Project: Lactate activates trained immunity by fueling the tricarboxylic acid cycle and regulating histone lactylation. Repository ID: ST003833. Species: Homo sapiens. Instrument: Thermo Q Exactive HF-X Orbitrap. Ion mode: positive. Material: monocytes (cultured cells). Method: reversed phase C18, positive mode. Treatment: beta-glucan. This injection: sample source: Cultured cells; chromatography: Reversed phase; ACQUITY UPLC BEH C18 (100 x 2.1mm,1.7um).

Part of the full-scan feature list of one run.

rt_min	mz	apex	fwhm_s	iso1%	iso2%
2.86	154.061	1.0e4	22	-	-
2.86	103.050	5.2e3	60	-	-
2.88	88.019	3.7e4	10	-	-
2.88	88.132	3.2e4	11	-	-
2.88	88.079	2.5e4	25	-	-
2.88	88.061	2.3e4	22	-	-
2.88	88.063	6.3e3	13	-	-
2.88	88.087	5.1e3	11	-	-
2.91	73.065	4.0e5	11	-	-
2.91	128.143	1.2e4	15	-	-
2.91	103.087	4.1e3	12	-	-
2.93	115.039	1.3e5	20	-	-
2.93	111.055	3.7e4	417	-	-
2.93	144.982	2.0e4	51	-	-
2.93	133.086	8.6e3	22	-	-
2.96	132.077	2.6e5	14	-	-
2.96	149.953	9.6e3	13	-	-
2.96	130.041	9.3e3	11	-	-
2.96	127.975	5.2e3	16	-	-
2.96	138.952	4.4e3	9	-	-
2.99	90.948	1.5e5	48	-	-
2.99	101.060	1.3e5	9	6	-
2.99	126.022	1.1e5	150	-	-
3.01	88.080	4.5e4	12	-	-
3.01	88.070	3.3e4	6	-	-
3.01	105.070	2.6e4	10	-	-
3.01	122.096	2.5e4	10	-	-
3.01	88.062	9.4e3	44	-	-
3.01	134.060	5.8e3	25	-	-
3.01	105.074	5.0e3	10	-	-
3.01	126.992	4.6e3	14	-	-
3.03	89.940	2.2e5	15	-	-
3.03	87.044	1.4e5	245	-	-
3.03	105.055	5.4e4	8	-	-
3.03	73.028	2.8e4	9	-	-
3.03	154.086	2.4e4	19	-	-
3.03	159.117	6.3e3	44	-	-
3.03	75.055	5.6e3	9	-	-
3.03	105.964	4.7e3	8	-	-
3.06	73.065	4.4e5	11	-	-
